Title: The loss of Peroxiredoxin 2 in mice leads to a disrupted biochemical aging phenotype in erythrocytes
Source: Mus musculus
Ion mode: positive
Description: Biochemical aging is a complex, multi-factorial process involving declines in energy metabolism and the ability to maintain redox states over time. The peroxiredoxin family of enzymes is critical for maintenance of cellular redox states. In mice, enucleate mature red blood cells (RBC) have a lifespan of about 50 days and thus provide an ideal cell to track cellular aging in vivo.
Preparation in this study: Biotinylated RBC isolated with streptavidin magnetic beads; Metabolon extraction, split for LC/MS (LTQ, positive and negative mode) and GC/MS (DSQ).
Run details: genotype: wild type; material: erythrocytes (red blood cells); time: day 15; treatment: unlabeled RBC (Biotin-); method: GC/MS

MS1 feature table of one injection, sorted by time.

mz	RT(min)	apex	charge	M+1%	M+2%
220.2	4.08	1.9e5	-	-	-
189.2	4.08	1.8e5	-	-	-
250.2	4.08	1.7e5	1	18	23
223.2	4.08	1.6e5	-	-	-
119.1	4.08	1.6e5	-	-	-
116.2	4.08	1.6e5	-	-	-
143.2	4.08	1.5e5	-	-	-
105.1	4.08	1.5e5	-	-	-
134.1	4.08	1.4e5	-	-	-
103.0	4.08	1.4e5	-	-	-
205.2	4.08	1.3e5	-	-	-
157.3	4.08	1.2e5	-	-	-
159.1	4.08	1.2e5	-	-	-
225.1	4.08	9.8e4	-	-	-
160.1	4.08	9.5e4	-	-	-
177.0	4.08	8.6e4	-	-	-
63.1	4.08	8.5e4	-	-	-
154.8	4.08	8.1e4	-	-	-
257.7	4.08	7.5e4	-	-	-
55.1	4.08	7.1e4	-	-	-
259.6	4.08	7.1e4	-	-	-
104.0	4.08	6.9e4	-	-	-
154.0	4.08	6.7e4	-	-	-
88.2	4.08	6.4e4	-	-	-
269.1	4.08	6.0e4	-	-	-
261.1	4.09	2.2e5	-	-	-
66.0	4.09	2.0e5	-	-	-
144.2	4.09	2.0e5	-	-	-
70.1	4.09	1.9e5	-	-	-
206.5	4.09	1.7e5	-	-	-
57.1	4.09	1.6e5	-	-	-
87.0	4.09	1.6e5	-	-	-
121.0	4.09	1.4e5	-	-	-
196.2	4.09	1.4e5	-	-	-
193.1	4.09	1.2e5	-	-	-
122.0	4.09	1.1e5	-	-	-
118.1	4.09	1.1e5	-	-	-
190.2	4.09	9.2e4	-	-	-
167.1	4.09	9.0e4	-	-	-
51.1	4.09	7.7e4	-	-	-
315.1	4.09	7.7e4	-	-	-
219.4	4.09	7.6e4	-	-	-
114.3	4.09	6.6e4	-	-	-
136.0	4.09	6.4e4	-	-	-
76.1	4.09	2.8e5	-	-	-
120.1	4.09	1.5e5	-	-	-
142.2	4.09	6.1e4	-	-	-
96.0	4.10	6.8e4	-	-	-
282.1	4.10	6.6e4	-	-	-
209.0	4.11	1.2e5	-	-	-
187.7	4.12	9.8e4	-	-	-
102.1	4.12	8.2e4	-	-	-
194.0	4.12	7.4e4	-	-	-
84.3	4.12	6.6e4	-	-	-
190.6	4.12	6.2e4	-	-	-
96.2	4.13	7.8e4	-	-	-
59.2	4.14	7.6e4	-	-	-
146.6	4.14	2.8e5	-	-	-
295.1	4.15	2.2e5	-	-	-
206.3	4.15	1.7e5	-	-	-
194.2	4.15	6.1e4	-	-	-
191.2	4.16	2.1e5	-	-	-
189.1	4.16	1.3e5	-	-	-
205.2	4.16	9.5e4	-	-	-
282.0	4.16	6.7e4	-	-	-
146.0	4.17	1.0e5	-	-	-
96.1	4.17	7.6e4	-	-	-
95.3	4.18	6.6e4	-	-	-
193.2	4.20	9.3e4	-	-	-
116.2	4.20	8.0e4	-	-	-
151.1	4.20	7.4e4	-	-	-
225.1	4.20	1.9e5	1	25	-
105.3	4.20	7.3e4	-	-	-
133.0	4.20	1.2e5	-	-	-
187.7	4.21	1.6e5	-	-	-
66.0	4.21	9.8e4	-	-	-
58.1	4.22	1.3e5	-	-	-
85.3	4.22	1.2e5	-	-	-
51.4	4.22	6.6e4	-	-	-
115.1	4.22	1.1e5	-	-	-
174.3	4.22	1.1e5	-	-	-
100.3	4.22	6.3e4	-	-	-
57.1	4.22	8.6e4	-	-	-
229.1	4.22	6.1e4	-	-	-
96.2	4.23	1.0e5	-	-	-
59.1	4.23	8.6e4	-	-	-
148.8	4.23	7.3e4	-	-	-
187.6	4.24	1.6e5	-	-	-
172.2	4.24	7.7e4	-	-	-
206.4	4.25	1.8e5	-	-	-
120.1	4.25	1.1e5	-	-	-
100.0	4.27	7.6e4	-	-	-
193.1	4.28	9.3e4	-	-	-
119.8	4.30	8.5e4	-	-	-
57.1	4.30	1.6e5	-	-	-
84.1	4.30	7.6e4	-	-	-
68.2	4.30	7.2e4	-	-	-
96.1	4.31	9.5e4	-	-	-
206.2	4.32	1.6e5	-	-	-
295.1	4.32	1.5e5	-	-	-
56.0	4.34	1.0e5	-	-	-
78.1	4.34	6.2e4	-	-	-
100.0	4.34	2.4e5	-	-	-
87.4	4.36	2.4e5	-	-	-
71.0	4.36	2.4e5	-	-	-
144.1	4.36	1.8e5	-	-	-
86.1	4.36	1.1e5	-	-	-
142.9	4.36	7.2e4	-	-	-
194.1	4.36	7.2e4	-	-	-
61.1	4.37	2.8e5	1	7	-
188.1	4.37	2.8e5	-	-	-
193.2	4.37	2.8e5	-	-	-
57.1	4.37	2.5e5	-	-	-
60.1	4.37	2.5e5	-	-	-
52.2	4.37	2.5e5	-	-	-
102.0	4.37	2.2e5	-	-	-
103.0	4.37	2.1e5	-	-	-
70.0	4.37	1.9e5	-	-	-
114.3	4.37	1.9e5	-	-	-
128.9	4.37	1.7e5	-	-	-
89.0	4.37	1.6e5	-	-	-
56.1	4.37	1.5e5	-	-	-
203.3	4.37	1.0e5	-	-	-
65.3	4.37	9.4e4	-	-	-
143.3	4.37	9.3e4	-	-	-
51.5	4.37	8.3e4	-	-	-
104.1	4.37	7.7e4	-	-	-
94.0	4.37	7.3e4	-	-	-
105.0	4.37	6.5e4	-	-	-
53.0	4.37	1.2e5	-	-	-
51.0	4.37	1.2e5	-	-	-
120.1	4.37	1.1e5	-	-	-
206.3	4.37	1.1e5	-	-	-
175.3	4.37	7.0e4	-	-	-
84.2	4.39	6.3e4	-	-	-
119.7	4.39	6.9e4	-	-	-
190.2	4.40	1.1e5	-	-	-
116.2	4.40	7.1e4	-	-	-
52.2	4.40	6.2e4	-	-	-
78.2	4.42	6.9e4	-	-	-
206.3	4.42	1.1e5	-	-	-
220.4	4.42	1.1e5	-	-	-
130.6	4.42	6.4e4	-	-	-
205.0	4.43	6.3e4	-	-	-
133.1	4.43	1.0e5	-	-	-
131.1	4.43	8.2e4	-	-	-
218.6	4.43	6.3e4	-	-	-
89.1	4.43	6.1e4	-	-	-
187.3	4.46	6.7e4	-	-	-
76.1	4.47	2.4e5	-	-	-
189.1	4.47	2.0e5	-	-	-
70.1	4.47	1.7e5	-	-	-
190.1	4.47	1.5e5	-	-	-
180.1	4.47	1.3e5	-	-	-
144.1	4.47	1.3e5	-	-	-
71.0	4.47	1.2e5	-	-	-
257.2	4.47	6.8e4	-	-	-
146.0	4.47	2.5e5	-	-	-
59.1	4.47	2.3e5	-	-	-
131.1	4.47	2.2e5	-	-	-
71.3	4.47	2.2e5	-	-	-
58.1	4.47	1.7e5	-	-	-
57.1	4.47	1.6e5	-	-	-
107.1	4.47	1.6e5	-	-	-
177.1	4.47	1.5e5	-	-	-
133.1	4.47	1.5e5	-	-	-
86.1	4.47	1.1e5	-	-	-
287.2	4.47	1.1e5	-	-	-
286.1	4.47	1.1e5	-	-	-
84.1	4.47	1.0e5	-	-	-
55.1	4.47	9.0e4	-	-	-
209.1	4.47	8.5e4	-	-	-
152.2	4.47	8.2e4	-	-	-
117.1	4.47	8.0e4	-	-	-
132.1	4.47	7.9e4	-	-	-
101.0	4.47	7.9e4	-	-	-
61.1	4.47	7.8e4	-	-	-
176.2	4.47	7.5e4	-	-	-
130.4	4.47	7.1e4	-	-	-
241.2	4.47	6.9e4	-	-	-
60.2	4.47	6.4e4	-	-	-
134.1	4.47	6.1e4	-	-	-
150.1	4.47	6.0e4	-	-	-
318.1	4.47	2.5e5	-	-	-
191.2	4.47	2.4e5	-	-	-
190.4	4.47	2.0e5	-	-	-
319.1	4.47	1.2e5	-	-	-
151.1	4.47	1.2e5	-	-	-
221.2	4.47	9.6e4	-	-	-
119.1	4.47	9.3e4	-	-	-
63.1	4.47	8.5e4	-	-	-
218.2	4.47	8.0e4	-	-	-
87.1	4.48	7.3e4	-	-	-
98.2	4.48	6.2e4	-	-	-
267.0	4.49	7.0e4	-	-	-
96.1	4.51	6.0e4	-	-	-
281.1	4.51	1.7e5	-	-	-
71.6	4.51	1.5e5	-	-	-
146.3	4.52	1.1e5	-	-	-
205.2	4.52	6.2e4	-	-	-
